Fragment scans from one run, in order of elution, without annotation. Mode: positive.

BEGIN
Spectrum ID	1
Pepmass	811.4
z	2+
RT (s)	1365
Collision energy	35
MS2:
1222.6/100 1221.5/97 1165.6/187 1164.5/196
1066.5/60 1065.5/97 801.8/58 793.9/84
793.2/104 789.0/81 788.2/261 737.0/999
736.4/788 722.6/185 680.5/504 679.8/401
666.5/124 665.8/74
END

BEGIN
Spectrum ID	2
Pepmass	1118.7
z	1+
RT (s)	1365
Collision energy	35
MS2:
1098.1/999 1013.7/124 1003.5/65 894.7/162
777.3/163
END

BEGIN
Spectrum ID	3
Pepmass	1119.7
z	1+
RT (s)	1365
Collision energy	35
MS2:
1091.6/999 964.6/257 962.7/552 949.8/352
918.6/469 895.2/536
END

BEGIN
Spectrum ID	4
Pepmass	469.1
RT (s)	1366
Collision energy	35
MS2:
340.1/999 211.1/61
END

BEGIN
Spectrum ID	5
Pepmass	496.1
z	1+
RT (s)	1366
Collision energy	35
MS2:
367.0/999 238.0/78 221.0/122
END

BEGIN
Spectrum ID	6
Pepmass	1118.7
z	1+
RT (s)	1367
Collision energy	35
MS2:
1028.9/268 1026.7/109 884.3/999 723.9/138
666.1/220
END

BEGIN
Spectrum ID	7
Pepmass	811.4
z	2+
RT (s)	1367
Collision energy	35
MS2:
1222.5/63 1221.6/59 1166.7/44 1165.5/163
1164.5/116 1066.4/62 1065.5/65 793.5/88
789.0/44 788.3/162 737.4/221 736.7/999
728.2/64 722.7/105 680.6/366 679.9/256
666.1/128
END

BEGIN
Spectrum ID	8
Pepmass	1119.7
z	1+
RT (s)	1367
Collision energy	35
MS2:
1087.5/281 1086.5/999 948.1/279 910.3/745
900.8/99 805.2/133 500.4/170 443.0/134
END

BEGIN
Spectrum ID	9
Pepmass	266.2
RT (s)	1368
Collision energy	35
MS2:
251.0/386 250.1/128 249.2/216 248.5/290
239.0/68 238.0/999 223.0/47 202.0/561
195.1/50 175.0/41 174.1/65 167.1/102
166.1/113
END

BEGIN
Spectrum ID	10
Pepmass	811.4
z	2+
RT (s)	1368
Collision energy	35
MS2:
1222.6/87 1166.5/53 1165.5/140 1164.5/98
1066.6/89 1065.5/58 793.9/123 788.9/68
788.1/159 737.5/298 736.7/999 728.2/42
723.1/113 722.3/43 680.8/137 680.1/478
666.1/172
END

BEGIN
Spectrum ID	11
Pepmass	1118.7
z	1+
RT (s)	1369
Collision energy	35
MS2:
1016.1/149 894.3/999 893.4/483 760.1/593
758.5/462 751.0/128 650.3/217 500.1/186
END

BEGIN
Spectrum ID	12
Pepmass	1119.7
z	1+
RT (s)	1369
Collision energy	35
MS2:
1101.7/999 1070.5/485 1047.7/474 1000.5/287
974.5/464 782.3/372 772.1/228
END

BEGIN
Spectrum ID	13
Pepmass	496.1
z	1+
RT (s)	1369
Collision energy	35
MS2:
367.0/999 238.0/85 221.0/124
END

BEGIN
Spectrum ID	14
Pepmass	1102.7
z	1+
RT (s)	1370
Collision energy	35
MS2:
1084.5/439 1083.6/82 1044.2/306 989.5/68
971.6/84 892.5/116 746.3/68 666.3/999
665.3/740 648.4/303 647.3/307 608.4/55
607.4/89 504.3/59 487.1/67 486.2/149
485.2/143 339.2/96
END

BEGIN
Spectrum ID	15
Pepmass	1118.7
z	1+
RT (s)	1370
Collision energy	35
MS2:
1100.7/619 1043.4/910 970.5/796 962.7/282
956.1/976 924.9/167 891.3/319 871.2/202
786.5/999 762.1/469 751.4/404 665.3/483
END

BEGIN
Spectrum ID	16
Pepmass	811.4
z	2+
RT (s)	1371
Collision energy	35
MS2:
1222.6/79 1166.6/49 1165.6/146 1164.6/150
1066.6/62 1065.5/66 794.0/68 793.3/82
788.9/50 788.1/218 737.4/197 736.6/999
727.7/55 722.8/158 680.5/330 679.8/180
666.5/89 665.8/57
END

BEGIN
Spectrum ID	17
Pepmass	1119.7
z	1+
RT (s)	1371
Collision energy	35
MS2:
1097.6/868 1087.1/673 1086.5/473 1068.7/341
1055.5/238 1044.9/113 1010.1/942 786.5/397
751.2/64 735.0/166 644.2/186 627.2/195
523.9/999 384.4/189
END

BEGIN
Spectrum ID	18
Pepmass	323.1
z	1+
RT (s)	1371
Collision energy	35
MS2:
306.0/999
END

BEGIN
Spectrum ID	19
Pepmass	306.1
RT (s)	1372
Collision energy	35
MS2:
130.1/999
END

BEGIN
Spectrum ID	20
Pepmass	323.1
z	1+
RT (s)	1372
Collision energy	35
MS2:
306.0/999
END

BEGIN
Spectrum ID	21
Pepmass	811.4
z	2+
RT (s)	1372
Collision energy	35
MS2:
1222.5/43 1221.5/48 1165.5/116 1164.6/135
1066.5/54 1065.5/61 794.1/74 793.1/67
788.9/42 788.1/158 737.4/200 736.6/999
728.1/45 723.5/49 722.7/109 680.5/367
679.8/243 666.2/142
END

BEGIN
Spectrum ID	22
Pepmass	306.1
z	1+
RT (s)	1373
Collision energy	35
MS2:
130.1/999
END

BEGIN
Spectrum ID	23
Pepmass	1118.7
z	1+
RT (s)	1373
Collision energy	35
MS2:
1100.9/692 998.5/397 956.3/256 951.4/999
948.9/239 851.1/599 682.6/600 469.1/253
END

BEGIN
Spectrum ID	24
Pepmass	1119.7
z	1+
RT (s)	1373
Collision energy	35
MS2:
1105.8/999 1097.1/756 1080.5/157 1075.4/60
1050.0/512 1022.6/96 1010.8/89 951.3/88
599.4/285 529.2/148
END

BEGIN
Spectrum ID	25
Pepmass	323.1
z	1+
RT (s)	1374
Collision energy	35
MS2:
306.0/999
END

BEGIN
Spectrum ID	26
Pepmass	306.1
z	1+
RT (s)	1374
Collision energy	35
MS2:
130.1/999
END

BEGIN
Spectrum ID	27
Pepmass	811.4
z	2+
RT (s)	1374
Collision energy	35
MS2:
1222.6/64 1166.6/41 1165.6/154 1164.6/91
1066.5/66 1065.5/55 801.9/52 793.6/99
788.6/191 787.8/56 737.5/268 736.7/999
723.0/157 680.4/458 679.8/171 666.5/134
665.8/40
END

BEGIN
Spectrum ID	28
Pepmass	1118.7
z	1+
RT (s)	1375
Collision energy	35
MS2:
1092.0/999 973.7/530 937.2/683 935.6/100
894.2/244 892.1/290
END

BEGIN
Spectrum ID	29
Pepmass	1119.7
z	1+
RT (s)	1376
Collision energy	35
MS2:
1101.0/522 1091.7/330 1077.3/106 1075.6/249
1055.4/169 1045.3/999 958.6/237 957.9/311
824.0/181 795.5/454 783.6/183 779.6/302
768.7/285 751.2/175 471.1/485
END

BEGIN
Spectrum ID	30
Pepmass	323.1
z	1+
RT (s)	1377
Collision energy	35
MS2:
306.0/999
END

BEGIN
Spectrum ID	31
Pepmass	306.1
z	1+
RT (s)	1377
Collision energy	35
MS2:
130.1/999
END

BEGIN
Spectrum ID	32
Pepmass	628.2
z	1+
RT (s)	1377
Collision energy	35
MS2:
611.4/75 610.3/334 609.4/999 608.8/83
602.0/88 595.3/79 566.3/96 548.6/244
479.7/55 468.4/60 448.1/169 442.1/60
417.3/66 415.2/400 413.3/138 383.3/54
237.9/64 197.1/55
END

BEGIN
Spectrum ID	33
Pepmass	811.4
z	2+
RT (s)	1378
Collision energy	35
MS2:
1222.6/66 1221.6/53 1166.7/69 1165.5/153
1164.5/95 1066.5/81 1065.5/54 793.6/121
789.1/83 788.3/250 737.5/304 736.7/999
728.0/61 723.0/188 680.9/144 680.2/530
666.4/165
END

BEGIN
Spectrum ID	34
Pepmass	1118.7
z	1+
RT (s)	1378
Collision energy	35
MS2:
1100.3/249 1091.4/289 1057.5/562 1028.0/999
972.3/342 920.4/450 894.0/895 792.5/636
762.4/421
END

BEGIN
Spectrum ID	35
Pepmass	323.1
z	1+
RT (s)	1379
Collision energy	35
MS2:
306.0/999
END

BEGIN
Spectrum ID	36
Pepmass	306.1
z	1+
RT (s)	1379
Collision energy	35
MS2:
130.1/999
END

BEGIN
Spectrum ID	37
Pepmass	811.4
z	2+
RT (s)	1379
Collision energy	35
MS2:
1222.6/130 1221.8/45 1166.7/52 1165.5/232
1164.5/100 1066.5/73 1065.6/56 793.5/82
788.5/227 737.5/339 736.8/999 728.5/41
723.6/56 722.8/161 681.0/126 680.2/558
666.2/138
END

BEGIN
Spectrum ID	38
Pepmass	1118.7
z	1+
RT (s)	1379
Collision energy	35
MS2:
1100.7/106 1099.8/249 1095.8/999 1038.0/333
894.4/472 893.3/362 725.1/304
END

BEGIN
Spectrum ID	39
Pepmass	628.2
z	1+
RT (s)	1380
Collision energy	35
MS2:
610.4/558 609.3/999 600.4/72 595.6/108
584.2/122 567.6/106 565.6/68 543.1/244
514.9/175 448.0/81 436.0/121 415.3/474
414.1/364 396.1/92 386.5/69 383.4/124
382.1/90 195.1/117
END

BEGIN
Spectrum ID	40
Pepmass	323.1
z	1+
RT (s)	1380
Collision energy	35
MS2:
306.0/999
END

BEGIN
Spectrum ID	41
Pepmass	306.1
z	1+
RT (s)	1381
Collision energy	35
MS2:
130.1/999
END

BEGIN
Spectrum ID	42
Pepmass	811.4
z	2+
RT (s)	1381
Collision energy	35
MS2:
1222.5/72 1221.6/79 1166.6/68 1165.6/149
1164.5/212 1066.6/62 1065.5/106 994.4/58
801.7/95 793.1/91 788.2/280 737.0/999
736.3/764 728.1/67 722.6/111 680.5/507
679.8/371 666.1/182
END

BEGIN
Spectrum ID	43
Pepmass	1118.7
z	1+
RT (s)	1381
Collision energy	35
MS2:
1101.5/472 1091.3/999 957.0/131 897.3/701
799.7/190 668.2/596 607.3/439 489.3/173
END

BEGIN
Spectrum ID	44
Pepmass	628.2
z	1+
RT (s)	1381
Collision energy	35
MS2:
619.1/71 617.0/123 614.4/75 610.5/376
609.3/999 595.5/151 563.6/87 452.3/102
450.9/121 449.3/141 448.1/198 416.3/139
415.3/284 414.4/432 403.5/75 397.3/85
396.3/116 344.1/68
END

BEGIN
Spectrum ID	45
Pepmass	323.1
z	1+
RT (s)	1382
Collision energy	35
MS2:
306.0/999
END

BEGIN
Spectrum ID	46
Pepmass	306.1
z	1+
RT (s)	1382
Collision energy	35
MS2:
130.1/999
END

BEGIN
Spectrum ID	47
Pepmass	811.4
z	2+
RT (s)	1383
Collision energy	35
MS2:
1222.5/48 1221.7/53 1166.6/51 1165.6/130
1164.5/166 1066.5/54 1065.5/57 801.8/46
793.8/54 793.1/73 788.2/187 737.5/260
736.6/999 727.9/64 722.7/150 681.0/145
680.2/520 666.1/132
END

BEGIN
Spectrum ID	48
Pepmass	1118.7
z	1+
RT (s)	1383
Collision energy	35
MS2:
1102.2/999 1075.7/681 1057.6/327 917.7/137
END

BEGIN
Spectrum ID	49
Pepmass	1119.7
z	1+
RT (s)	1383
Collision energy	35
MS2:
937.5/999 903.3/295 883.6/656 812.8/599
731.3/710 714.6/202
END

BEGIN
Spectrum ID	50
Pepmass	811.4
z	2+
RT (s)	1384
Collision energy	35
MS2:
1222.6/57 1221.6/67 1166.6/45 1165.6/145
1164.7/150 1066.6/56 1065.4/78 793.7/92
789.0/86 788.3/172 737.5/358 736.7/999
728.1/81 723.6/42 722.8/141 680.5/520
679.9/168 666.3/98
END

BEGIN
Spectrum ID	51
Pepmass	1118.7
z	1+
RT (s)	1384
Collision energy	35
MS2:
1091.8/356 1086.8/852 962.1/999 790.4/294
486.5/269
END

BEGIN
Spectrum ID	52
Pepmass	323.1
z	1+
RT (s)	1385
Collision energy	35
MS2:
306.0/999
END

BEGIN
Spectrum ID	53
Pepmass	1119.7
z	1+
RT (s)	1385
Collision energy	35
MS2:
1006.4/407 961.6/543 939.1/427 916.3/600
841.0/999 583.4/467 533.9/675 490.4/163
END

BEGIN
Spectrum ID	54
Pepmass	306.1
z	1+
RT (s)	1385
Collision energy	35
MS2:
130.1/999
END

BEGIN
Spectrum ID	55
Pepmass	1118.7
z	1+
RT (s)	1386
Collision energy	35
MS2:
1080.5/999 1032.5/549 963.0/506
END

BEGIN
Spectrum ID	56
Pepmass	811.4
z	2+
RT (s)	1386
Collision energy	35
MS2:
1222.6/52 1221.6/63 1166.7/42 1165.6/135
1164.6/147 1065.3/41 801.7/42 793.5/93
789.0/52 788.2/177 737.5/190 736.7/999
722.8/101 680.5/372 679.8/204 666.1/76
END

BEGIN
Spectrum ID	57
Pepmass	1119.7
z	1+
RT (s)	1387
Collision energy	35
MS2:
1100.2/206 1095.7/999 1091.7/599 1075.2/95
1060.3/62 973.8/258 970.0/183 921.2/62
866.4/258 789.7/77 784.2/65 582.2/69
342.2/220
END

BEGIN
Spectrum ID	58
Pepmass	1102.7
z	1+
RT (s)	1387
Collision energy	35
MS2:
1084.6/434 1083.6/144 1044.4/160 1043.4/105
892.5/122 891.5/83 834.1/48 666.4/724
665.3/999 648.4/235 647.3/346 608.3/51
607.2/117 598.3/61 486.3/194 485.3/205
391.4/49 339.2/50
END

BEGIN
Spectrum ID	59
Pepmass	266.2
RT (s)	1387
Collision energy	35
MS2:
250.9/402 249.2/86 248.1/57 238.0/999
202.1/490 174.1/60 167.0/42 166.1/99
END

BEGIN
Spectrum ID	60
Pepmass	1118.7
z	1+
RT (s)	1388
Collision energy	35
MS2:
1104.0/461 1101.6/717 1091.8/999 1075.0/391
956.4/868 895.5/564
END

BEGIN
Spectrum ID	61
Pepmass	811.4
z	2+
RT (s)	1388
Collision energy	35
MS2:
1222.6/54 1221.7/57 1166.5/44 1165.5/165
1164.4/135 1066.5/52 1065.5/60 994.4/45
793.6/112 789.0/72 788.2/190 737.5/248
736.7/999 722.8/128 681.0/137 680.2/538
667.0/44 666.1/107
END

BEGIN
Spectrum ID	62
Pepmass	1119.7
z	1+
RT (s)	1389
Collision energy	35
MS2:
1101.1/121 1042.5/999 1039.4/102 977.4/378
957.5/275 739.2/595 683.2/518 540.2/496
END

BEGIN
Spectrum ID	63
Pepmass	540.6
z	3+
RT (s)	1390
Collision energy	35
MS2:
736.3/808 722.6/175 660.6/379 523.5/999
522.3/294 509.6/440 506.9/692 505.0/164
496.2/236 482.4/197 414.1/167 410.9/154
401.3/176 397.3/254 379.4/170 262.4/163
200.6/168 177.2/250
END

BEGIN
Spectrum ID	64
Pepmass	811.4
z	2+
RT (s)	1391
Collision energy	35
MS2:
1222.6/48 1221.6/65 1165.6/135 1164.5/137
1066.5/56 1065.5/58 801.7/56 794.1/40
793.2/78 789.1/55 788.2/188 737.5/165
736.7/999 723.1/93 722.3/47 681.0/88
680.1/487 666.2/139
END

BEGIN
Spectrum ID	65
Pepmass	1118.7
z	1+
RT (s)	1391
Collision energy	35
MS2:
1064.9/254 1011.9/307 989.7/999 874.7/285
486.8/196
END

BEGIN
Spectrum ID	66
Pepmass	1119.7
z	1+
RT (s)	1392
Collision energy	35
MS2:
1106.0/240 1091.6/185 1080.8/999 1071.5/376
1004.9/378 876.1/495 845.3/354 788.0/90
764.2/67 749.6/624 696.2/184 626.6/105
614.5/43 510.2/292
END

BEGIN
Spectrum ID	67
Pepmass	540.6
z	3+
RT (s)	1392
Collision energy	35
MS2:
808.6/501 625.9/332 613.6/448 583.7/378
523.3/765 503.0/726 472.0/554 443.1/401
439.8/999 419.2/394 411.0/302 407.2/514
404.9/308 377.3/583 374.8/481 342.2/484
316.1/331 292.1/358
END

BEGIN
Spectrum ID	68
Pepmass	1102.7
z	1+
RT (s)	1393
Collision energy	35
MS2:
1084.7/325 1083.6/157 1074.4/56 1044.4/226
1043.4/84 971.5/77 893.4/58 892.4/118
745.4/70 666.3/694 665.2/999 648.2/153
647.3/295 608.3/66 607.3/103 486.3/184
485.3/192 339.2/67
END

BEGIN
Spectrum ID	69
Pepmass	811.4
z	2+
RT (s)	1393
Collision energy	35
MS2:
1222.6/63 1221.6/57 1166.6/47 1165.5/147
1164.5/121 1066.5/53 1065.5/58 801.8/43
793.6/104 789.0/56 788.2/187 737.5/285
736.7/999 723.1/137 680.5/419 679.8/144
666.3/117
END

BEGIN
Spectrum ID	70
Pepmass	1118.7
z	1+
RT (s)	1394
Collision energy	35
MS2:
1076.8/782 1027.2/158 987.7/386 956.4/189
824.4/386 762.5/999 458.0/73
END

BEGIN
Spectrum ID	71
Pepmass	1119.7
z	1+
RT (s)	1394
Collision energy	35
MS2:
1102.1/487 1101.2/999 1100.5/336 738.2/612
538.4/335
END

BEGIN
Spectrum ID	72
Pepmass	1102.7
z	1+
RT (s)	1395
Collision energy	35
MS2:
1084.6/469 1083.7/116 1044.6/364 1043.3/79
971.4/97 893.5/58 892.5/170 891.5/61
745.6/55 666.4/999 665.3/999 648.4/288
647.3/265 608.3/104 607.3/87 486.2/262
485.3/211 339.2/72
END

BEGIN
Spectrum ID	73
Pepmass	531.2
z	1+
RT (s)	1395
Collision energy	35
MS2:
369.0/943 351.1/309 207.1/999 175.2/149
END

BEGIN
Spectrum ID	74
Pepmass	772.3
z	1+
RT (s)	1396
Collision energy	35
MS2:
755.2/53 754.1/107 753.2/43 743.0/148
727.5/60 710.3/69 685.4/98 676.4/105
610.2/53 530.9/999 529.1/73 523.1/46
512.9/50 369.0/254 351.0/107 284.9/47
280.9/41
END
